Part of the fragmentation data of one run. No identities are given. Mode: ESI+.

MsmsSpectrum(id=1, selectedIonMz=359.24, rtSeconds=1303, x=np.array([229.2241,266.9879,278.1384,295.2188,303.1568,313.0624,318.0083,322.9885,339.1127,341.2797]), rel_int=np.array([16,20,17,16,15,23,62,15,15,100]))

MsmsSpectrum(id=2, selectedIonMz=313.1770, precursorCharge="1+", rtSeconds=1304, x=np.array([156.9834,197.1765,205.1028,220.9223,239.2740,262.9889,271.3351,277.1238,281.1864,295.1584]), rel_int=np.array([17,13,15,20,24,64,14,16,87,100]))

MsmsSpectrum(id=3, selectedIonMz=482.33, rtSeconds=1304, x=np.array([303.1570,336.2697,373.2450,423.3411,441.1269,447.0623,459.2156,464.3253,465.1681,467.2982]), rel_int=np.array([31,13,41,8,7,100,12,39,16,8]))

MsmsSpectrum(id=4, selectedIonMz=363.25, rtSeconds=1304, x=np.array([217.1035,235.0533,253.1697,281.3175,295.1106,309.3380,313.1661,327.4031,331.1009,345.2677]), rel_int=np.array([62,26,23,18,23,25,43,35,67,100]))

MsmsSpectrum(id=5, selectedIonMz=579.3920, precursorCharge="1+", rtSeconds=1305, x=np.array([291.2363,309.0697,543.1300,543.6633,561.1733]), rel_int=np.array([13,15,45,1,100]))

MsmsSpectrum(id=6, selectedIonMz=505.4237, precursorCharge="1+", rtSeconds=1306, x=np.array([361.3147,363.3907,375.2807,377.3377,389.3886,407.2171,421.3283,435.3329,469.4211,487.3806]), rel_int=np.array([13,12,44,19,27,15,26,14,81,100]))

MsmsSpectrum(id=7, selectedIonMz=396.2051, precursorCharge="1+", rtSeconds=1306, x=np.array([241.1502,293.0502,315.0544,322.8195,351.2974,354.9947,360.3292,363.2480,378.0876,378.7198]), rel_int=np.array([37,34,80,36,77,63,48,42,100,89]))

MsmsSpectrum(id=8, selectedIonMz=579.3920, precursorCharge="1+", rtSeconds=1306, x=np.array([291.1042,292.1432,309.0937,310.1303,543.2533,544.2159,561.2509,562.2308]), rel_int=np.array([9,3,15,6,32,26,100,69]))

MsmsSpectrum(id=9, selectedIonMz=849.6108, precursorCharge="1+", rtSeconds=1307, x=np.array([291.1973,309.0264,326.8889,479.4850,543.0737,561.2581,579.2100,803.1954,847.8754]), rel_int=np.array([3,2,1,1,4,9,100,2,2]))

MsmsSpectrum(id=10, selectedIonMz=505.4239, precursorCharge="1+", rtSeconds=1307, x=np.array([375.3060,376.3831,377.3040,389.3654,421.3887,422.3059,469.3958,470.3495,487.3863,488.3629]), rel_int=np.array([42,29,22,24,23,19,61,85,79,100]))

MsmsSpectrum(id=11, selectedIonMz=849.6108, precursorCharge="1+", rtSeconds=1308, x=np.array([292.0913,310.3043,544.1653,562.3123,579.1966,580.2471,580.9302,601.4178,782.9909,810.5458]), rel_int=np.array([3,2,3,14,78,100,3,2,2,3]))

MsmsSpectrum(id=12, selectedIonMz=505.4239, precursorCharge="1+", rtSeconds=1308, x=np.array([362.3426,376.2794,377.3105,378.3269,390.3187,422.2852,470.4920,471.4147,488.3283,489.3774]), rel_int=np.array([20,40,30,20,30,25,82,68,100,86]))

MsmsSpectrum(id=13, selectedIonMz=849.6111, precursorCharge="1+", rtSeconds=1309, x=np.array([534.9785,545.4691,563.1475,579.1956,579.7222,580.2904,581.2514,733.2183,751.5038,786.7631]), rel_int=np.array([7,6,6,15,11,100,94,10,10,7]))

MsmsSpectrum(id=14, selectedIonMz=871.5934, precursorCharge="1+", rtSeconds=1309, x=np.array([523.1389,583.1968,601.4464,773.2755,817.4775,818.5102,853.3631,869.5862]), rel_int=np.array([3,5,100,3,7,11,21,4]))

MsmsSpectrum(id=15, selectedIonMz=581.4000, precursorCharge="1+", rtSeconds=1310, x=np.array([291.1526,292.1975,309.0283,310.1025,311.2223,544.1960,545.1949,562.1351,563.2393]), rel_int=np.array([2,4,5,5,3,28,14,100,31]))

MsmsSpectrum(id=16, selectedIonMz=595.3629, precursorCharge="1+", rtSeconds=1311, x=np.array([307.2133,325.2625,340.3645,429.3223,535.4018,555.4025,558.2310,559.0864,576.3773,577.0437]), rel_int=np.array([6,3,3,3,9,2,4,100,11,76]))

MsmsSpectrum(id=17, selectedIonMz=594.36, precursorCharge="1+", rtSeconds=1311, x=np.array([206.2362,297.0513,481.3630,535.1615,549.1786,550.1567,558.1686,575.2514,576.1530,577.3041]), rel_int=np.array([13,9,16,30,11,11,100,9,77,10]))

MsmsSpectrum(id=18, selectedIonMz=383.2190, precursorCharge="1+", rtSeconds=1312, x=np.array([271.2090,285.1486,301.0992,313.2780,315.2574,323.1046,337.0032,351.2136,365.1777,366.0482]), rel_int=np.array([69,100,83,18,35,19,16,60,72,15]))

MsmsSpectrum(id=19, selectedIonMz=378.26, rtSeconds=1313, x=np.array([213.1662,231.1723,269.0709,288.9559,319.0862,325.3517,343.0201,359.2191,360.2306,361.0742]), rel_int=np.array([21,22,21,25,44,59,28,67,93,100]))

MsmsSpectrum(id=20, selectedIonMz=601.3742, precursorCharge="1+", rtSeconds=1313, x=np.array([231.7834,298.9162,331.2006,365.4441,565.3516,566.3248,569.4921,582.3416,583.3456,584.2604]), rel_int=np.array([2,2,3,3,51,6,2,3,100,10]))

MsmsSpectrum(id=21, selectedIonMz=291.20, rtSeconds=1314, x=np.array([149.0912,151.1109,163.1233,177.1835,207.0525,217.0665,231.0992,237.0842,255.1425,273.1119]), rel_int=np.array([9,10,7,7,8,13,6,7,18,100]))

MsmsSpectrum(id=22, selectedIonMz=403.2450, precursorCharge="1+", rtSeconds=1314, x=np.array([153.0993,252.9863,268.0341,273.1874,297.2171,351.1452,357.2286,367.3782,373.3237,385.2929]), rel_int=np.array([37,30,18,40,20,20,21,34,23,100]))

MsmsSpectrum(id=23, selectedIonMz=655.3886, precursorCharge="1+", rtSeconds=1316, x=np.array([267.1566,384.9543,389.0151,576.3315,608.9144,614.2332,619.1329,619.8090,620.4507,637.1908]), rel_int=np.array([21,23,22,20,21,31,46,13,44,100]))

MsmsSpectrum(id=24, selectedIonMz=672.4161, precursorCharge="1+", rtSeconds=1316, x=np.array([313.3175,331.2750,399.0065,419.2265,492.9032,636.1678,637.3383,639.9960,653.8085,654.6278]), rel_int=np.array([63,45,21,29,14,44,100,45,79,77]))

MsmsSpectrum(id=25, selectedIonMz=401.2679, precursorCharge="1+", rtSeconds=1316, x=np.array([199.2032,213.1321,225.1238,235.1688,267.2708,281.0736,291.2194,309.1837,327.2106,383.2319]), rel_int=np.array([8,9,11,9,21,18,51,100,9,21]))

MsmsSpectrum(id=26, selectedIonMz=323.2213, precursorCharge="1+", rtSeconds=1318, x=np.array([119.0170,133.0487,135.0732,147.1031,203.1882,213.1320,231.1812,249.2774,268.2950,305.1680]), rel_int=np.array([5,12,5,8,15,58,100,7,5,65]))

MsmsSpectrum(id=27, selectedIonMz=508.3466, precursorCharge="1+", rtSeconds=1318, x=np.array([329.2097,334.2660,347.1539,379.2800,462.1702,472.2491,473.2040,490.3318,491.1084,499.2263]), rel_int=np.array([32,12,55,22,24,12,100,90,34,13]))

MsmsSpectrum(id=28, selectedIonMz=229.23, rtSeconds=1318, x=np.array([105.0092,130.0609,145.0252,150.9850,155.0574,155.9933,187.0755,201.0718,211.1239,220.1570]), rel_int=np.array([3,100,2,15,3,12,4,3,6,4]))

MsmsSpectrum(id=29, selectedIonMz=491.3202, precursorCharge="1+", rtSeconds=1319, x=np.array([355.1722,377.1075,379.0708,433.3569,441.4621,445.2192,459.4402,463.2852,468.2468,473.2223]), rel_int=np.array([32,39,41,41,32,32,81,35,35,100]))

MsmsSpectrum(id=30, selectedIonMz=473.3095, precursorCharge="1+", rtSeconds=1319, x=np.array([219.1742,237.1940,311.2412,327.1469,345.1640,363.2906,401.2051,419.3026,437.4175,455.2273]), rel_int=np.array([8,10,100,4,13,7,7,34,27,39]))

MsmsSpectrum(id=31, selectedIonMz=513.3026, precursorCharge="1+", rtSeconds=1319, x=np.array([185.0604,203.0093,259.0509,351.3259,376.9992,407.1885,477.0989,481.0390,484.4787,495.1215]), rel_int=np.array([50,100,60,50,11,34,25,14,16,17]))

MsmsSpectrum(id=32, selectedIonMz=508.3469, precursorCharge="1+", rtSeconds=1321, x=np.array([265.2557,299.3352,329.1035,330.3620,364.2766,472.3116,472.8618,474.2950,491.3924,491.9822]), rel_int=np.array([14,16,57,64,16,16,14,83,100,51]))

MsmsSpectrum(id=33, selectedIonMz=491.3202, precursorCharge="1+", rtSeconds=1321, x=np.array([197.0696,259.3105,316.2400,330.8942,343.2933,369.2451,376.1218,429.0941,474.3935,475.2405]), rel_int=np.array([12,11,16,25,17,11,23,17,100,16]))

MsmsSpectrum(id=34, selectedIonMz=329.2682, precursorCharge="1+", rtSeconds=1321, x=np.array([137.0949,149.1219,219.1460,237.1621,255.1108,261.1336,263.2605,279.1826,297.1480,311.2436]), rel_int=np.array([3,6,20,80,43,3,3,3,5,100]))

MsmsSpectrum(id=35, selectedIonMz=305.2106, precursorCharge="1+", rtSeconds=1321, x=np.array([121.0602,131.0596,133.0295,145.0925,147.0413,171.0623,213.1621,215.1406,231.1436,287.0423]), rel_int=np.array([16,18,20,13,12,25,100,13,30,21]))

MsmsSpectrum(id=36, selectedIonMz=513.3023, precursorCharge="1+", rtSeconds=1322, x=np.array([184.9406,203.0238,204.1327,259.0131,260.2433,351.3292,352.2361,496.1887,497.3123,504.9070]), rel_int=np.array([18,100,19,33,17,35,26,22,17,34]))

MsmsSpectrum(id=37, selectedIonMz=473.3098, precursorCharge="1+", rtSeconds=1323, x=np.array([237.1001,311.2693,312.2170,345.2287,419.2086,420.2047,437.2669,438.2440,455.1756,456.2567]), rel_int=np.array([11,100,25,16,33,13,26,10,39,16]))

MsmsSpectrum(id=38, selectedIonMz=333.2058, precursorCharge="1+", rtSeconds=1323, x=np.array([187.2292,195.0627,213.1976,249.2350,251.1533,261.1465,279.1023,297.0926,301.1748,315.0959]), rel_int=np.array([6,8,9,8,15,9,21,34,7,100]))

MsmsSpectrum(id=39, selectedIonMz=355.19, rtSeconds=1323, x=np.array([102.9242,175.0522,259.2175,271.0391,309.1503,313.0615,314.1549,319.0993,327.1648,337.0840]), rel_int=np.array([57,90,52,26,38,30,24,40,22,100]))

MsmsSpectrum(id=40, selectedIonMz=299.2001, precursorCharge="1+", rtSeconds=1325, x=np.array([145.0596,171.0338,185.1214,198.9513,207.1964,239.1263,253.0888,263.2687,267.1570,281.2005]), rel_int=np.array([10,10,16,10,14,26,19,33,11,100]))

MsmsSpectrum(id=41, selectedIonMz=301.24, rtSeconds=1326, x=np.array([140.9417,144.9978,173.0331,199.0729,241.1288,251.1238,255.2283,265.2699,269.0447,283.1428]), rel_int=np.array([8,6,68,4,4,37,6,19,64,100]))

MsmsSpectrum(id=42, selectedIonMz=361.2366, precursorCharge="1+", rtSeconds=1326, x=np.array([225.1549,237.1658,245.1684,255.2954,261.1996,279.1220,307.2574,325.1263,329.2404,343.0991]), rel_int=np.array([8,6,9,5,6,6,8,53,6,100]))

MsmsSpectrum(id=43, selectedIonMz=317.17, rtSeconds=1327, x=np.array([159.0992,163.0705,229.1809,243.1378,263.2034,266.0990,271.3187,281.1664,284.9968,299.2410]), rel_int=np.array([7,9,7,10,11,7,14,28,10,100]))

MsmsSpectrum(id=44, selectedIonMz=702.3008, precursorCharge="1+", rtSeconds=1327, x=np.array([277.0486,423.2934,535.4136,540.4031,555.0793,599.1125,604.8407,652.2305,684.2032,685.1937]), rel_int=np.array([19,13,21,66,15,12,12,20,100,32]))

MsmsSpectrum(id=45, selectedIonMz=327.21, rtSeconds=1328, x=np.array([149.0919,176.9531,240.9943,250.9001,281.0894,283.3536,290.9617,291.9290,297.1154,309.1382]), rel_int=np.array([15,12,16,16,22,17,29,12,13,100]))

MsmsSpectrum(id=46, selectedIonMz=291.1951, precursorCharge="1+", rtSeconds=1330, x=np.array([150.0755,159.9935,177.0298,178.1662,219.1192,228.1947,232.1587,246.2916,256.0583,274.1090]), rel_int=np.array([7,15,11,17,40,9,31,10,42,100]))

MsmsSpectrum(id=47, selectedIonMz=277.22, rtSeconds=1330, x=np.array([135.0078,137.1009,149.0991,163.0073,203.1055,231.1068,235.1936,241.2847,249.2655,259.2208]), rel_int=np.array([100,53,94,45,64,60,59,75,96,96]))

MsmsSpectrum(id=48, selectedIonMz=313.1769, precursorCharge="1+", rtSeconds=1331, x=np.array([148.9378,239.1578,245.1503,253.1367,267.1005,271.3302,277.2245,281.0739,285.1361,295.1317]), rel_int=np.array([29,49,21,53,24,38,40,68,34,100]))

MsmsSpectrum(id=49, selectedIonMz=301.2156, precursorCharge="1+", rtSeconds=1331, x=np.array([116.9795,173.0715,199.1574,210.1758,241.1981,242.1353,265.1462,266.1353,283.1707,284.2454]), rel_int=np.array([20,18,25,21,28,37,41,86,60,100]))

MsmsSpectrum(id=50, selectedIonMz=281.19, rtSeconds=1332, x=np.array([118.9859,171.0988,197.1396,221.0869,225.0091,234.9312,239.0474,245.2316,249.1862,263.1383]), rel_int=np.array([30,37,57,50,44,28,33,43,72,100]))

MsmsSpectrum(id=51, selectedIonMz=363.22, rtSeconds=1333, x=np.array([135.0020,163.0354,256.2746,284.7914,306.9785,317.2238,327.2199,344.6981,345.3330,346.3185]), rel_int=np.array([19,100,4,9,5,4,5,7,34,5]))

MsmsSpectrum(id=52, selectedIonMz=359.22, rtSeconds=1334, x=np.array([251.2637,265.0651,278.2169,291.1234,298.7720,313.2043,317.8655,340.3743,341.3088,345.1346]), rel_int=np.array([16,16,44,28,22,21,24,85,100,43]))

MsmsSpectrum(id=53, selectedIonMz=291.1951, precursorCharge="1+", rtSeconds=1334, x=np.array([149.1407,151.1813,159.0975,160.9893,175.0795,177.0947,227.1068,231.0570,255.1500,273.1667]), rel_int=np.array([7,8,6,9,7,18,6,100,20,82]))

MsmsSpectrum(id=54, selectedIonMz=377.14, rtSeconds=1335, x=np.array([183.2049,249.0844,267.3018,285.1888,296.9936,299.3382,302.9567,319.2094,342.4080,359.0341]), rel_int=np.array([31,21,21,59,18,25,20,25,19,100]))

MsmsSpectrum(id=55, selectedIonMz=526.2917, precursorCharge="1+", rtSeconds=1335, x=np.array([284.0997,311.2626,320.8888,344.1758,385.0661,444.1805,482.5396,484.7537,508.1633,509.2517]), rel_int=np.array([6,10,8,8,73,12,10,7,100,43]))

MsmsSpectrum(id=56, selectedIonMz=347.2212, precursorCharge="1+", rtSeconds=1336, x=np.array([187.0434,217.1797,219.0669,261.2643,264.1908,279.1174,297.2017,311.2736,315.2846,329.1650]), rel_int=np.array([20,20,49,19,29,26,51,26,55,100]))

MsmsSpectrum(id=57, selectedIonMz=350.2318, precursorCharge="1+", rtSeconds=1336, x=np.array([203.0880,221.0070,279.1660,294.2648,297.2357,315.2219,323.1468,331.2458,332.2343,333.2011]), rel_int=np.array([10,24,12,10,13,100,12,13,14,81]))

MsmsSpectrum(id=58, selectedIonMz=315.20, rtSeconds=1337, x=np.array([169.1643,213.2446,218.9904,227.2211,241.0308,243.1772,261.1552,269.1712,279.1685,297.0860]), rel_int=np.array([20,17,14,15,23,54,15,18,32,100]))

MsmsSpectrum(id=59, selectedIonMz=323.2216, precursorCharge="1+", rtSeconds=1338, x=np.array([133.0355,147.1384,149.1193,189.1487,203.1032,213.0686,231.1469,268.2151,281.2641,305.2697]), rel_int=np.array([24,8,7,7,12,50,100,14,6,36]))

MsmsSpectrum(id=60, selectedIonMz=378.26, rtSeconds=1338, x=np.array([161.0981,175.1348,201.1348,202.9719,285.1288,288.8974,315.2798,333.0750,360.1217,360.9678]), rel_int=np.array([16,17,19,20,17,43,100,32,24,87]))

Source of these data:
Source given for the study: sea water
Instrument: TSQ Vantage (Thermo Scientific)
Sample: method: reverse phase LC, TSQ Vantage SRM, ESI; material: surface seawater; setting: coastal bay, surface water
Title: MetaboLights MTBLS293 - GNPS Metabolites from surface seawater collected in Narragansett Bay
Accession: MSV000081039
